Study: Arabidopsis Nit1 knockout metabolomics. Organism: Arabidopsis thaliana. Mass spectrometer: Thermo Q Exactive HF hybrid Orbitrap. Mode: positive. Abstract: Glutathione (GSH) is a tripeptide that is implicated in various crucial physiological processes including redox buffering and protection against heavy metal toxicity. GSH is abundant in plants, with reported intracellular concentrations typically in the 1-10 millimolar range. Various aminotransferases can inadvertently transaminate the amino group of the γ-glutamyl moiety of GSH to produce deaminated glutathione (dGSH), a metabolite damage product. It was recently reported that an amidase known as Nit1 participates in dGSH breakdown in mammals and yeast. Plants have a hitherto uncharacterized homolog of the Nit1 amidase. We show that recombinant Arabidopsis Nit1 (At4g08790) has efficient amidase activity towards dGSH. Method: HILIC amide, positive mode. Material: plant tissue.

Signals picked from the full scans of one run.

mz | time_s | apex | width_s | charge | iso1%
291.1819 | 308 | 6.5e5 | 4 | 1 | 18
270.1550 | 309 | 1.6e6 | 4 | 1 | 11
253.1285 | 309 | 9.3e5 | 4 | 1 | 7
124.1123 | 309 | 1.9e6 | 2 | 1 | 11
481.1348 | 309 | 1.7e6 | 2 | 1 | 19
204.0877 | 309 | 1.5e6 | 3 | 1 | 9
464.1082 | 309 | 9.1e5 | 2 | 1 | 17
458.2390 | 310 | 1.3e6 | 4 | 1 | 29
249.1159 | 310 | 6.2e5 | 4 | 1 | 21
117.0574 | 310 | 1.2e6 | 2 | - | -
293.1169 | 311 | 2.4e6 | 3 | 1 | 11
437.0783 | 311 | 7.3e5 | 10 | - | -
527.3333 | 311 | 7.2e5 | 4 | 1 | 34
259.1234 | 311 | 7.1e5 | 3 | - | -
542.2600 | 311 | 6.1e5 | 3 | 1 | 25
88.0758 | 312 | 3.5e6 | 2 | - | -
326.1237 | 312 | 8.6e5 | 4 | 1 | 18
211.0605 | 312 | 7.4e5 | 4 | - | -
191.1432 | 313 | 6.8e5 | 4 | 1 | 17
457.2074 | 313 | 6.3e5 | 6 | 1 | 22
402.2491 | 313 | 6.4e5 | 3 | - | -
506.1663 | 314 | 3.4e6 | 3 | 1 | 27
343.0997 | 314 | 2.1e6 | 3 | 1 | 11
275.1104 | 314 | 7.9e5 | 3 | - | -
388.1607 | 314 | 7.4e5 | 5 | 1 | 20
341.1348 | 314 | 6.3e5 | 5 | 1 | 10
213.0366 | 314 | 6.2e5 | 3 | - | -
324.1081 | 314 | 5.8e5 | 5 | - | -
520.3403 | 314 | 3.6e6 | 2 | 1 | 26
298.1864 | 314 | 7.7e5 | 4 | 1 | 14
73.0649 | 315 | 1.6e6 | 5 | 1 | 7
145.0497 | 315 | 1.1e6 | 4 | - | -
85.0285 | 315 | 9.7e5 | 4 | - | -
97.0286 | 315 | 6.1e5 | 4 | - | -
205.0432 | 316 | 3.9e6 | 3 | 1 | 6
479.0794 | 316 | 3.5e6 | 3 | 1 | 20
117.0574 | 316 | 2.8e6 | 3 | 1 | 8
470.1450 | 316 | 2.5e6 | 4 | 1 | 25
153.1275 | 316 | 2.3e6 | 5 | 1 | 11
118.0652 | 316 | 2.3e6 | 7 | - | -
177.0483 | 316 | 2.2e6 | 3 | 1 | 10
505.1821 | 316 | 1.6e6 | 4 | 1 | 22
319.1445 | 316 | 1.5e6 | 3 | 1 | 26
147.0554 | 316 | 1.2e6 | 3 | - | -
368.2282 | 316 | 1.1e6 | 4 | 1 | 15
381.1119 | 316 | 1.0e6 | 3 | 1 | 23
99.7785 | 316 | 9.0e5 | 3 | - | -
189.0482 | 316 | 8.6e5 | 2 | - | -
314.1812 | 316 | 7.4e5 | 12 | - | -
214.0803 | 316 | 6.9e5 | 22 | - | -
145.0525 | 316 | 6.8e5 | 3 | - | -
166.0725 | 316 | 6.4e5 | 5 | - | -
518.3246 | 316 | 4.3e6 | 3 | 1 | 30
448.1818 | 316 | 3.1e6 | 6 | 1 | 24
558.1911 | 316 | 2.6e6 | 4 | 1 | 27
513.1331 | 316 | 2.3e6 | 4 | 1 | 23
162.0948 | 316 | 2.2e6 | 4 | - | -
458.2389 | 316 | 1.7e6 | 5 | - | -
132.0446 | 316 | 5.6e5 | 4 | - | -
77.0390 | 317 | 6.7e5 | 7 | - | -
214.1012 | 317 | 6.0e5 | 10 | - | -
269.1022 | 318 | 2.3e6 | 6 | 1 | 14
259.1233 | 318 | 7.9e5 | 3 | 1 | 21
324.1478 | 318 | 3.5e6 | 2 | 1 | 15
520.3405 | 318 | 3.4e6 | 2 | 1 | 30
507.2723 | 318 | 2.9e6 | 2 | 1 | 23
489.2617 | 318 | 1.4e6 | 2 | 1 | 29
92.0370 | 318 | 1.1e6 | 5 | - | -
421.1310 | 318 | 8.0e5 | 2 | - | -
428.1602 | 318 | 5.9e5 | 2 | - | -
289.1338 | 318 | 5.7e5 | 7 | - | -
524.3719 | 318 | 5.6e5 | 2 | - | -
129.1023 | 319 | 2.2e6 | 13 | - | -
208.0827 | 320 | 4.5e6 | 2 | 1 | 7
370.1357 | 320 | 3.8e6 | 2 | 1 | 16
66.1156 | 320 | 1.5e6 | 4 | - | -
190.0720 | 320 | 7.9e5 | 2 | - | -
110.0966 | 320 | 6.8e5 | 2 | - | -
467.1191 | 320 | 6.6e5 | 2 | - | -
68.1296 | 320 | 1.3e6 | 4 | - | -
77.0389 | 320 | 5.5e5 | 3 | - | -
416.1377 | 320 | 2.2e6 | 2 | 1 | 16
254.0847 | 320 | 2.2e6 | 3 | 1 | 16
132.0478 | 320 | 1.4e6 | 3 | - | -
538.1649 | 320 | 7.7e5 | 2 | 1 | 34
84.1261 | 320 | 7.1e5 | 4 | - | -
513.1201 | 320 | 5.5e5 | 2 | 1 | 25
520.3405 | 321 | 3.1e6 | 3 | 1 | 30
88.0506 | 321 | 1.4e6 | 1 | - | -
464.2131 | 321 | 1.1e6 | 5 | 1 | 20
367.0794 | 321 | 8.3e5 | 4 | - | -
88.0758 | 322 | 3.9e6 | 11 | - | -
485.1424 | 322 | 6.2e5 | 3 | - | -
496.3404 | 322 | 3.9e6 | 2 | 1 | 25
118.0652 | 322 | 2.0e6 | 4 | - | -
127.0728 | 322 | 1.6e6 | 3 | - | -
366.1275 | 322 | 6.2e5 | 3 | 1 | 23
507.2724 | 323 | 2.1e6 | 2 | 1 | 26
489.2619 | 323 | 1.1e6 | 2 | 1 | 26
101.0599 | 323 | 7.0e5 | 4 | - | -
373.2338 | 323 | 5.8e5 | 4 | 1 | 21
163.1330 | 323 | 2.3e6 | 16 | - | -
518.3245 | 323 | 2.2e6 | 3 | 1 | 29
298.1500 | 323 | 2.1e6 | 4 | 1 | 12
134.0813 | 324 | 3.3e6 | 3 | 1 | 5
303.1054 | 324 | 2.7e6 | 4 | 1 | 10
99.0554 | 324 | 1.5e6 | 3 | - | -
319.0794 | 324 | 1.3e6 | 4 | 1 | 9
81.0449 | 324 | 7.2e5 | 3 | - | -
382.2076 | 324 | 5.7e5 | 5 | 1 | 21
104.1071 | 325 | 3.2e6 | 5 | - | -
310.1474 | 325 | 3.0e6 | 4 | 1 | 16
133.0721 | 325 | 6.6e5 | 2 | - | -
147.0753 | 325 | 1.5e6 | 49 | - | -
191.0486 | 326 | 1.8e6 | 6 | 1 | 7
220.1082 | 326 | 1.1e6 | 4 | - | -
305.1169 | 326 | 1.0e6 | 3 | 1 | 15
528.1802 | 326 | 8.8e5 | 3 | 1 | 32
366.1275 | 326 | 7.0e5 | 3 | 1 | 18
118.0322 | 326 | 1.8e6 | 2 | - | -
275.1104 | 326 | 7.5e5 | 4 | - | -
376.1607 | 326 | 6.9e5 | 5 | 1 | 17
366.1776 | 327 | 1.3e6 | 4 | 1 | 18
240.0691 | 327 | 2.2e6 | 3 | 1 | 11
357.1041 | 327 | 1.7e6 | 4 | - | -
103.0544 | 327 | 1.4e6 | 5 | - | -
807.3453 | 327 | 1.2e6 | 5 | 1 | 41
390.2128 | 327 | 9.2e5 | 2 | - | -
118.0652 | 327 | 2.9e6 | 5 | 1 | 10
402.1221 | 327 | 2.7e6 | 3 | 1 | 18
270.1550 | 327 | 2.0e6 | 5 | 1 | 11
234.1239 | 327 | 7.9e5 | 3 | - | -
93.0700 | 327 | 6.0e5 | 5 | - | -
77.0389 | 327 | 5.6e5 | 7 | - | -
179.1102 | 328 | 5.1e6 | 4 | 1 | 10
341.1633 | 328 | 2.0e6 | 4 | 1 | 17
253.1284 | 328 | 1.3e6 | 5 | 1 | 7
279.1199 | 328 | 2.2e6 | 4 | 1 | 14
531.1287 | 328 | 1.4e6 | 4 | 1 | 18
552.2081 | 328 | 1.1e6 | 2 | 1 | 31
556.2395 | 328 | 1.0e6 | 5 | 1 | 26
704.1523 | 328 | 7.7e5 | 3 | 1 | 27
127.1231 | 329 | 3.1e6 | 5 | - | -
126.0663 | 329 | 1.3e6 | 3 | - | -
736.3179 | 329 | 6.3e5 | 7 | 1 | 41
460.1453 | 329 | 5.8e5 | 2 | - | -
458.2388 | 329 | 9.5e5 | 3 | 1 | 25
414.1618 | 329 | 7.1e5 | 5 | - | -
307.1766 | 330 | 3.7e6 | 4 | 1 | 13
102.1278 | 330 | 2.7e6 | 3 | - | -
147.0441 | 330 | 2.6e6 | 8 | - | -
130.0652 | 330 | 2.6e6 | 3 | 1 | 12
91.0543 | 330 | 2.2e6 | 7 | 1 | 5
225.0759 | 330 | 1.1e6 | 3 | - | -
397.1649 | 330 | 8.7e5 | 4 | 1 | 39
105.0700 | 330 | 7.2e5 | 2 | - | -
378.1022 | 330 | 6.0e5 | 5 | - | -
247.1477 | 330 | 5.8e5 | 3 | - | -
478.2925 | 330 | 5.6e5 | 2 | - | -
175.0391 | 330 | 3.5e6 | 7 | 1 | 11
89.5264 | 330 | 3.1e6 | 8 | - | -
96.0809 | 330 | 3.1e6 | 3 | 1 | 4
340.0791 | 330 | 2.2e6 | 6 | - | -
119.0493 | 330 | 1.6e6 | 7 | 1 | 7
441.0998 | 330 | 9.9e5 | 2 | - | -
321.1084 | 331 | 3.9e6 | 3 | 1 | 16
453.1033 | 331 | 2.7e6 | 3 | 1 | 14
89.5282 | 331 | 1.9e6 | 8 | - | -
436.0762 | 331 | 1.2e6 | 3 | - | -
74.0713 | 331 | 2.7e6 | 2 | - | -
395.1310 | 331 | 1.0e6 | 5 | 1 | 12
229.1071 | 331 | 6.8e5 | 4 | - | -
148.0791 | 332 | 3.2e6 | 3 | - | -
156.1133 | 332 | 2.8e6 | 9 | - | -
310.1322 | 332 | 1.2e6 | 3 | - | -
145.0496 | 332 | 5.9e5 | 7 | - | -
74.0714 | 333 | 4.2e6 | 3 | 1 | 2
84.0809 | 333 | 3.4e6 | 5 | 1 | 7
647.2716 | 333 | 1.9e6 | 3 | 1 | 35
191.1431 | 333 | 1.0e6 | 4 | 1 | 11
466.2930 | 333 | 8.9e5 | 2 | - | -
747.3244 | 333 | 5.7e5 | 2 | 1 | 46
434.2024 | 333 | 5.6e5 | 5 | - | -
385.1245 | 333 | 5.0e6 | 5 | 1 | 17
719.1227 | 333 | 4.2e6 | 5 | - | -
156.1133 | 333 | 4.0e6 | 2 | - | -
406.1710 | 333 | 2.1e6 | 2 | 1 | 21
104.1071 | 333 | 1.9e6 | 5 | 1 | 5
488.1406 | 333 | 1.7e6 | 3 | 1 | 22
467.2026 | 333 | 8.7e5 | 4 | 1 | 27
440.1304 | 333 | 7.8e5 | 2 | - | -
428.1553 | 333 | 7.5e5 | 4 | - | -
411.1266 | 333 | 7.2e5 | 2 | - | -
427.1007 | 333 | 6.1e5 | 2 | - | -
235.1002 | 334 | 1.1e6 | 4 | - | -
92.0370 | 334 | 1.1e6 | 4 | - | -
178.0499 | 334 | 6.3e5 | 4 | - | -
720.1263 | 335 | 1.3e6 | 5 | 1 | 35
129.1023 | 335 | 2.4e6 | 14 | - | -
127.1231 | 336 | 4.6e6 | 3 | - | -
